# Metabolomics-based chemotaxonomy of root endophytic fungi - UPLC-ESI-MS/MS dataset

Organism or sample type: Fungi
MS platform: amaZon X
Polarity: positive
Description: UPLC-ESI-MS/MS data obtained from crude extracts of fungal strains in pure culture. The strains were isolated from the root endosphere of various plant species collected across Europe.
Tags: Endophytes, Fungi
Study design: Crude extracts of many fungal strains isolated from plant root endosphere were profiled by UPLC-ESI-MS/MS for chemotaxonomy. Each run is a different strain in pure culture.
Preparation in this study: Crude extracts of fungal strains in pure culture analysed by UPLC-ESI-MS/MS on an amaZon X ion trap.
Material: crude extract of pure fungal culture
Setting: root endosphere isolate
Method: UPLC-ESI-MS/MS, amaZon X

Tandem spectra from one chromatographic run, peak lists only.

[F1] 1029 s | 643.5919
<peaks>
218.932 : 22.38
228.772 : 34.33
269.115 : 21.89
278.241 : 39.14
361.171 : 100.00
385.460 : 15.70
391.209 : 18.57
411.178 : 19.58
421.146 : 24.90
436.927 : 14.37
449.870 : 19.47
460.178 : 57.23
483.896 : 11.30
515.171 : 43.02
524.043 : 1.57
544.055 : 22.81
558.303 : 35.33
558.980 : 39.99
559.989 : 9.95
561.084 : 19.07
561.281 : 55.42
562.053 : 82.81
562.927 : 18.81
567.916 : 6.96
580.958 : 11.74
582.083 : 8.53
597.084 : 26.88
598.553 : 48.22
600.427 : 7.42
601.835 : 18.16
602.740 : 82.62
605.928 : 30.47
608.986 : 5.72
619.209 : 19.49
624.371 : 61.72
626.647 : 60.06
</peaks>

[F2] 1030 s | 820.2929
<peaks>
278.834 : 2.10
299.866 : 1.80
330.959 : 2.08
392.084 : 3.98
400.897 : 2.04
547.273 : 1.79
554.647 : 2.08
566.772 : 2.28
612.147 : 2.19
639.085 : 2.29
680.140 : 2.06
717.335 : 1.79
736.108 : 1.90
736.650 : 2.14
737.366 : 5.36
739.372 : 3.50
765.178 : 2.90
772.836 : 2.07
782.345 : 3.31
782.961 : 3.75
784.216 : 80.96
784.415 : 8.58
785.272 : 44.70
786.233 : 6.53
800.290 : 7.01
800.631 : 4.03
801.312 : 10.98
801.528 : 3.19
801.786 : 1.83
802.298 : 100.00
802.704 : 5.23
803.276 : 37.74
803.517 : 8.71
804.270 : 10.36
805.178 : 2.71
807.303 : 3.05
</peaks>

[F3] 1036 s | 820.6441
<peaks>
245.928 : 1.87
325.741 : 2.48
344.709 : 2.50
352.085 : 2.17
380.897 : 1.66
391.834 : 1.82
445.930 : 1.57
561.834 : 1.50
563.244 : 1.82
587.022 : 1.77
591.084 : 1.67
625.179 : 2.61
650.897 : 2.56
662.236 : 2.70
663.016 : 2.24
663.256 : 2.15
664.991 : 1.61
680.108 : 3.51
707.304 : 2.49
727.588 : 1.89
737.420 : 2.04
738.258 : 1.50
739.181 : 3.96
750.257 : 1.79
784.239 : 79.49
785.257 : 61.13
786.240 : 14.54
786.485 : 1.92
801.296 : 6.46
802.258 : 100.00
802.656 : 6.74
802.834 : 3.87
803.253 : 50.59
803.624 : 5.50
803.953 : 1.67
804.342 : 22.22
</peaks>

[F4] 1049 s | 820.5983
<peaks>
320.303 : 1.89
401.842 : 2.69
539.366 : 2.39
572.805 : 2.45
589.900 : 2.23
596.460 : 2.32
615.272 : 2.07
626.286 : 2.90
626.743 : 2.16
636.849 : 1.75
651.280 : 1.64
662.143 : 2.38
721.525 : 1.87
734.334 : 1.77
738.182 : 1.95
739.522 : 2.62
742.429 : 4.90
762.490 : 2.02
764.243 : 1.65
764.433 : 1.66
774.106 : 2.07
783.246 : 4.52
784.223 : 66.02
785.236 : 50.93
786.041 : 2.85
786.297 : 9.09
797.929 : 1.59
800.115 : 1.96
800.702 : 2.45
801.422 : 5.82
802.232 : 100.00
802.574 : 3.29
803.249 : 56.88
803.448 : 2.92
804.291 : 28.17
805.304 : 2.83
</peaks>

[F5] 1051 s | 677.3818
<peaks>
309.897 : 29.54
389.803 : 17.87
400.990 : 20.17
418.946 : 59.28
419.908 : 26.20
420.806 : 20.34
439.085 : 46.75
461.677 : 26.51
464.808 : 88.33
465.342 : 39.92
467.865 : 22.42
468.312 : 21.90
474.897 : 18.76
476.853 : 20.07
482.886 : 100.00
483.807 : 21.41
492.127 : 49.02
492.866 : 18.15
502.961 : 22.42
506.019 : 82.86
507.002 : 21.11
507.803 : 19.59
518.368 : 17.96
519.052 : 47.66
536.503 : 20.95
564.210 : 18.21
569.928 : 26.05
574.051 : 86.77
575.023 : 41.92
577.147 : 21.57
595.990 : 17.94
596.594 : 23.58
597.026 : 23.08
631.135 : 71.63
632.075 : 65.33
648.491 : 26.71
</peaks>

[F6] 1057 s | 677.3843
<peaks>
325.959 : 27.39
332.084 : 25.59
369.147 : 41.11
386.991 : 16.88
403.491 : 22.11
419.805 : 23.99
421.803 : 31.52
449.525 : 29.32
463.014 : 26.42
464.822 : 61.96
465.795 : 25.59
466.747 : 17.77
482.067 : 54.49
482.987 : 94.82
483.865 : 28.05
485.523 : 20.79
505.571 : 16.81
505.966 : 100.00
506.152 : 18.30
506.969 : 45.73
508.053 : 19.98
560.803 : 25.68
568.553 : 43.36
572.897 : 30.18
574.898 : 31.74
575.106 : 18.08
595.214 : 16.75
595.590 : 22.11
597.108 : 24.61
631.031 : 55.27
631.602 : 36.38
633.046 : 30.22
649.147 : 34.16
649.397 : 50.39
650.027 : 20.72
653.588 : 32.47
</peaks>

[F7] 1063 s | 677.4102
<peaks>
335.907 : 10.76
412.834 : 11.30
418.887 : 24.33
436.988 : 13.84
437.744 : 14.53
439.178 : 15.99
451.960 : 15.44
463.816 : 37.26
464.842 : 40.48
465.842 : 15.84
466.897 : 13.18
472.906 : 10.21
473.928 : 11.87
476.965 : 12.67
482.685 : 10.27
482.956 : 48.88
505.977 : 100.00
507.151 : 14.26
518.944 : 16.32
520.772 : 22.42
537.929 : 20.43
574.006 : 56.45
574.444 : 15.72
584.053 : 14.07
597.001 : 17.49
598.105 : 13.55
598.896 : 10.39
599.335 : 18.51
615.152 : 15.43
618.148 : 17.65
631.066 : 42.50
632.003 : 47.95
632.316 : 12.83
645.959 : 10.86
647.803 : 15.14
649.029 : 25.51
</peaks>

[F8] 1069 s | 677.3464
<peaks>
286.774 : 28.76
304.897 : 16.32
329.803 : 22.01
351.022 : 23.49
394.865 : 42.16
400.957 : 18.91
403.959 : 42.26
418.858 : 47.83
425.803 : 19.70
438.989 : 21.73
463.865 : 35.28
464.891 : 100.00
465.886 : 68.31
472.928 : 19.37
481.916 : 52.25
482.834 : 23.45
483.180 : 29.71
483.953 : 20.68
493.147 : 23.00
502.150 : 41.89
504.595 : 56.01
504.994 : 25.98
505.879 : 97.12
507.055 : 18.24
538.178 : 19.26
550.022 : 19.06
553.178 : 30.25
560.844 : 15.77
573.945 : 31.93
597.062 : 40.26
598.053 : 30.20
631.056 : 55.96
632.133 : 29.54
637.180 : 21.33
649.006 : 46.31
649.959 : 25.20
</peaks>

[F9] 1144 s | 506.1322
<peaks>
271.051 : 26.12
283.116 : 100.00
331.207 : 20.10
334.147 : 72.02
400.844 : 2.85
459.922 : 12.84
471.875 : 2.31
477.861 : 10.20
</peaks>
